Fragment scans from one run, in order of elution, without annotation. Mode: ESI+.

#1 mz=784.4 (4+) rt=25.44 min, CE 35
m/z (Th) & Rel. Int. [%] \\
565.1 & 7 \\
568.2 & 11 \\
818.6 & 8 \\
837.8 & 17 \\
846.9 & 32 \\
847.6 & 45 \\
856.9 & 100 \\
894.3 & 15 \\
895.0 & 20 \\
903.8 & 12 \\
932.3 & 20 \\
965.0 & 15 \\
965.7 & 21 \\
976.9 & 14 \\
977.7 & 24 \\
978.5 & 9 \\
1012.7 & 20 \\
1013.6 & 7 \\

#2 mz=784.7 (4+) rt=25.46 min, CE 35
m/z (Th) & Rel. Int. [%] \\
455.2 & 11 \\
565.2 & 12 \\
568.2 & 15 \\
838.1 & 24 \\
847.2 & 100 \\
848.2 & 27 \\
856.6 & 69 \\
857.3 & 60 \\
894.7 & 44 \\
903.8 & 27 \\
904.7 & 11 \\
932.1 & 30 \\
932.9 & 13 \\
964.8 & 10 \\
965.6 & 54 \\
977.2 & 52 \\
978.2 & 20 \\
1012.8 & 28 \\

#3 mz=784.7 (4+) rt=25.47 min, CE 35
m/z (Th) & Rel. Int. [%] \\
455.1 & 9 \\
568.2 & 14 \\
837.8 & 30 \\
847.0 & 52 \\
847.7 & 69 \\
848.5 & 9 \\
856.5 & 38 \\
857.1 & 100 \\
894.4 & 30 \\
895.1 & 22 \\
903.7 & 19 \\
932.1 & 20 \\
933.0 & 12 \\
965.4 & 50 \\
977.2 & 52 \\
978.2 & 16 \\
1012.5 & 10 \\
1013.2 & 22 \\

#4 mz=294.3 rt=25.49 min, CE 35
m/z (Th) & Rel. Int. [%] \\
173.0 & 2 \\
249.1 & 100 \\
250.2 & 12 \\

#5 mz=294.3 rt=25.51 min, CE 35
m/z (Th) & Rel. Int. [%] \\
173.2 & 2 \\
249.1 & 100 \\
250.1 & 9 \\

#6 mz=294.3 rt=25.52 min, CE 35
m/z (Th) & Rel. Int. [%] \\
173.1 & 3 \\
249.0 & 100 \\
250.1 & 9 \\

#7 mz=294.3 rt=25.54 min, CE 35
m/z (Th) & Rel. Int. [%] \\
173.0 & 2 \\
249.1 & 100 \\
250.1 & 10 \\

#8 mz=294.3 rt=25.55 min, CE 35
m/z (Th) & Rel. Int. [%] \\
173.2 & 2 \\
249.0 & 100 \\
250.1 & 11 \\

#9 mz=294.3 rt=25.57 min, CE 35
m/z (Th) & Rel. Int. [%] \\
173.1 & 2 \\
249.1 & 100 \\
250.1 & 9 \\

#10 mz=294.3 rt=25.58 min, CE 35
m/z (Th) & Rel. Int. [%] \\
173.0 & 2 \\
249.0 & 100 \\
250.0 & 11 \\

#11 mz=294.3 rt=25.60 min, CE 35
m/z (Th) & Rel. Int. [%] \\
173.0 & 3 \\
249.1 & 100 \\
250.2 & 8 \\

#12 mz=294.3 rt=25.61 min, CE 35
m/z (Th) & Rel. Int. [%] \\
173.0 & 2 \\
249.1 & 100 \\
250.2 & 7 \\

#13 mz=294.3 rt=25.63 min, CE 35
m/z (Th) & Rel. Int. [%] \\
173.2 & 3 \\
249.0 & 100 \\
250.1 & 11 \\

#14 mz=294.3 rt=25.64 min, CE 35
m/z (Th) & Rel. Int. [%] \\
173.1 & 2 \\
249.1 & 100 \\
250.1 & 9 \\

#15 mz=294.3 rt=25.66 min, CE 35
m/z (Th) & Rel. Int. [%] \\
173.0 & 3 \\
249.0 & 100 \\
250.1 & 11 \\

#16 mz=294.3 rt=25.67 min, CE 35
m/z (Th) & Rel. Int. [%] \\
173.0 & 2 \\
249.0 & 100 \\
250.1 & 10 \\

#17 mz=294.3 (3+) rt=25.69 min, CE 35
m/z (Th) & Rel. Int. [%] \\
173.1 & 2 \\
249.0 & 100 \\
250.1 & 9 \\

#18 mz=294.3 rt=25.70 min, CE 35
m/z (Th) & Rel. Int. [%] \\
173.1 & 2 \\
249.1 & 100 \\
250.0 & 10 \\

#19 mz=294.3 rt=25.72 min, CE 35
m/z (Th) & Rel. Int. [%] \\
173.1 & 3 \\
249.0 & 100 \\
250.1 & 10 \\

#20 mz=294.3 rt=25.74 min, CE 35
m/z (Th) & Rel. Int. [%] \\
173.0 & 2 \\
249.1 & 100 \\
250.2 & 11 \\

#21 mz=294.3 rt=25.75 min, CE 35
m/z (Th) & Rel. Int. [%] \\
173.1 & 2 \\
249.1 & 100 \\
250.2 & 9 \\

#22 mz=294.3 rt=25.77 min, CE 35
m/z (Th) & Rel. Int. [%] \\
173.1 & 2 \\
249.0 & 100 \\
250.0 & 11 \\

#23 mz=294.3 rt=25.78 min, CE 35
m/z (Th) & Rel. Int. [%] \\
173.0 & 2 \\
249.1 & 100 \\
250.2 & 9 \\

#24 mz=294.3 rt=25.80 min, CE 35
m/z (Th) & Rel. Int. [%] \\
173.0 & 2 \\
249.0 & 100 \\
250.1 & 12 \\

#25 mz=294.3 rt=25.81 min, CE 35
m/z (Th) & Rel. Int. [%] \\
173.0 & 2 \\
249.0 & 100 \\
250.1 & 10 \\

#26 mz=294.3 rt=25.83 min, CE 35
m/z (Th) & Rel. Int. [%] \\
173.1 & 2 \\
249.1 & 100 \\
250.1 & 10 \\

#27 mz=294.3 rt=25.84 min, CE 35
m/z (Th) & Rel. Int. [%] \\
173.0 & 2 \\
249.0 & 100 \\
250.0 & 9 \\

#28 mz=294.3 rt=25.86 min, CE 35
m/z (Th) & Rel. Int. [%] \\
173.1 & 3 \\
249.0 & 100 \\
250.1 & 11 \\

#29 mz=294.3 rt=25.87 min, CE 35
m/z (Th) & Rel. Int. [%] \\
173.1 & 2 \\
249.0 & 100 \\
250.1 & 10 \\

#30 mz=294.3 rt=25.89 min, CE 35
m/z (Th) & Rel. Int. [%] \\
173.0 & 3 \\
249.1 & 100 \\
250.1 & 10 \\

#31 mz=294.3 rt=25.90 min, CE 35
m/z (Th) & Rel. Int. [%] \\
173.0 & 2 \\
249.0 & 100 \\
250.0 & 9 \\

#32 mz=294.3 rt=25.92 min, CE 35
m/z (Th) & Rel. Int. [%] \\
173.0 & 2 \\
249.0 & 100 \\
250.1 & 10 \\

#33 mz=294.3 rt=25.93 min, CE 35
m/z (Th) & Rel. Int. [%] \\
173.0 & 2 \\
249.1 & 100 \\
250.1 & 10 \\

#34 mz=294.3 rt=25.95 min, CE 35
m/z (Th) & Rel. Int. [%] \\
173.1 & 3 \\
249.1 & 100 \\
250.1 & 10 \\

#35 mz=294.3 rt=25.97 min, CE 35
m/z (Th) & Rel. Int. [%] \\
173.0 & 2 \\
249.1 & 100 \\
250.2 & 10 \\

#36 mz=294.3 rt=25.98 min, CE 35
m/z (Th) & Rel. Int. [%] \\
173.0 & 2 \\
249.1 & 100 \\
250.1 & 10 \\

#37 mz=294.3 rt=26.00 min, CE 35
m/z (Th) & Rel. Int. [%] \\
173.0 & 3 \\
249.1 & 100 \\
250.0 & 10 \\

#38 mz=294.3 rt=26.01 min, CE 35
m/z (Th) & Rel. Int. [%] \\
173.1 & 2 \\
249.1 & 100 \\
250.2 & 9 \\

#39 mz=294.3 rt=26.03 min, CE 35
m/z (Th) & Rel. Int. [%] \\
173.2 & 3 \\
249.1 & 100 \\
250.1 & 9 \\

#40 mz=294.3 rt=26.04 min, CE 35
m/z (Th) & Rel. Int. [%] \\
173.0 & 2 \\
249.0 & 100 \\
250.0 & 11 \\

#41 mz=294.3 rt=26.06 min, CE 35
m/z (Th) & Rel. Int. [%] \\
173.2 & 2 \\
249.0 & 100 \\
250.1 & 12 \\

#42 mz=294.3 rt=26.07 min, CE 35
m/z (Th) & Rel. Int. [%] \\
173.0 & 2 \\
249.1 & 100 \\
250.0 & 10 \\

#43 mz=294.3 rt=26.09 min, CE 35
m/z (Th) & Rel. Int. [%] \\
173.0 & 2 \\
249.0 & 100 \\
250.1 & 10 \\

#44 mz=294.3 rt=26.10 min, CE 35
m/z (Th) & Rel. Int. [%] \\
173.0 & 2 \\
249.1 & 100 \\
250.0 & 10 \\

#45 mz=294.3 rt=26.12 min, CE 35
m/z (Th) & Rel. Int. [%] \\
173.1 & 2 \\
249.1 & 100 \\
250.1 & 10 \\

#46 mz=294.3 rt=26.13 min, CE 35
m/z (Th) & Rel. Int. [%] \\
173.0 & 2 \\
249.0 & 100 \\
250.1 & 10 \\

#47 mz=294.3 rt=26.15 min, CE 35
m/z (Th) & Rel. Int. [%] \\
173.0 & 3 \\
249.0 & 100 \\
250.1 & 10 \\

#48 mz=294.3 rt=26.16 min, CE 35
m/z (Th) & Rel. Int. [%] \\
173.1 & 2 \\
249.0 & 100 \\
250.0 & 10 \\

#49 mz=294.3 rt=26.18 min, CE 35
m/z (Th) & Rel. Int. [%] \\
173.0 & 3 \\
249.0 & 100 \\
250.1 & 10 \\

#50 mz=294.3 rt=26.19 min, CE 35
m/z (Th) & Rel. Int. [%] \\
173.1 & 2 \\
249.1 & 100 \\
250.1 & 10 \\

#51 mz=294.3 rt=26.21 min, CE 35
m/z (Th) & Rel. Int. [%] \\
173.0 & 2 \\
249.0 & 100 \\
250.0 & 10 \\

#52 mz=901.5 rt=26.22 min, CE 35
m/z (Th) & Rel. Int. [%] \\
783.6 & 50 \\
820.9 & 61 \\
844.6 & 52 \\
850.3 & 52 \\
851.5 & 82 \\
852.7 & 49 \\
854.6 & 100 \\
857.7 & 66 \\
860.7 & 57 \\
866.4 & 69 \\
871.8 & 55 \\
876.9 & 90 \\
880.2 & 53 \\
881.5 & 54 \\
883.2 & 61 \\
884.3 & 52 \\
885.5 & 63 \\
886.7 & 48 \\

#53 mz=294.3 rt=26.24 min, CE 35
m/z (Th) & Rel. Int. [%] \\
173.0 & 2 \\
249.1 & 100 \\
250.1 & 9 \\

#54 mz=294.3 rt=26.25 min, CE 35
m/z (Th) & Rel. Int. [%] \\
173.0 & 3 \\
249.0 & 100 \\
250.1 & 10 \\

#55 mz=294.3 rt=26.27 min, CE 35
m/z (Th) & Rel. Int. [%] \\
172.9 & 3 \\
249.1 & 100 \\
250.1 & 11 \\

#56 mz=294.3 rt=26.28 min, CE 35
m/z (Th) & Rel. Int. [%] \\
173.1 & 3 \\
249.1 & 100 \\
250.1 & 10 \\

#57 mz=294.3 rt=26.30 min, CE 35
m/z (Th) & Rel. Int. [%] \\
173.0 & 3 \\
249.0 & 100 \\
250.1 & 9 \\

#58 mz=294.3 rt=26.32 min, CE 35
m/z (Th) & Rel. Int. [%] \\
173.0 & 2 \\
249.0 & 100 \\
250.1 & 10 \\

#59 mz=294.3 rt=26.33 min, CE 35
m/z (Th) & Rel. Int. [%] \\
173.1 & 2 \\
249.0 & 100 \\
250.1 & 9 \\

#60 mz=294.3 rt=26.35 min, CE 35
m/z (Th) & Rel. Int. [%] \\
173.0 & 2 \\
249.1 & 100 \\
250.1 & 10 \\

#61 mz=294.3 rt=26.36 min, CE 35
m/z (Th) & Rel. Int. [%] \\
173.0 & 3 \\
249.0 & 100 \\
250.1 & 10 \\

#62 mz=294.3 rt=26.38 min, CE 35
m/z (Th) & Rel. Int. [%] \\
173.0 & 2 \\
249.0 & 100 \\
250.1 & 9 \\

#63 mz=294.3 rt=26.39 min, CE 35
m/z (Th) & Rel. Int. [%] \\
173.0 & 2 \\
249.0 & 100 \\
250.1 & 10 \\

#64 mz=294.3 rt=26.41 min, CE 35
m/z (Th) & Rel. Int. [%] \\
173.0 & 2 \\
249.1 & 100 \\
250.1 & 12 \\

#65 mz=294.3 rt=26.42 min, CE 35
m/z (Th) & Rel. Int. [%] \\
173.1 & 2 \\
249.1 & 100 \\
250.2 & 11 \\

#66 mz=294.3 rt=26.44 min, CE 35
m/z (Th) & Rel. Int. [%] \\
173.0 & 2 \\
249.0 & 100 \\
250.2 & 11 \\

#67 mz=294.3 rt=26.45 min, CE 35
m/z (Th) & Rel. Int. [%] \\
173.1 & 2 \\
249.0 & 100 \\
250.0 & 11 \\

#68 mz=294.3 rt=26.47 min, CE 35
m/z (Th) & Rel. Int. [%] \\
173.1 & 2 \\
249.0 & 100 \\
250.1 & 10 \\

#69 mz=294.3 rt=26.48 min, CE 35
m/z (Th) & Rel. Int. [%] \\
173.1 & 2 \\
249.0 & 100 \\
250.0 & 10 \\

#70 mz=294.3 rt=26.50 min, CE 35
m/z (Th) & Rel. Int. [%] \\
173.1 & 2 \\
249.1 & 100 \\
250.0 & 9 \\

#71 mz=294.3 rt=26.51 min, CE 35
m/z (Th) & Rel. Int. [%] \\
173.0 & 2 \\
249.1 & 100 \\
250.1 & 11 \\

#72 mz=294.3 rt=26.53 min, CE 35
m/z (Th) & Rel. Int. [%] \\
173.0 & 2 \\
249.0 & 100 \\
250.0 & 11 \\

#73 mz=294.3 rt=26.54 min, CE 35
m/z (Th) & Rel. Int. [%] \\
173.0 & 2 \\
249.0 & 100 \\
250.1 & 11 \\

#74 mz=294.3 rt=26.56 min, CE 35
m/z (Th) & Rel. Int. [%] \\
173.0 & 3 \\
249.1 & 100 \\
250.1 & 10 \\

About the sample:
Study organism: Arabidopsis thaliana
Instrument: LTQ-FT (Thermo Fisher Scientific)
This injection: tissue: culture cell; organism: Arabidopsis thaliana; ecotype: T87
Project: Arabidopsis thaliana T87 culture cell metabolite analysis
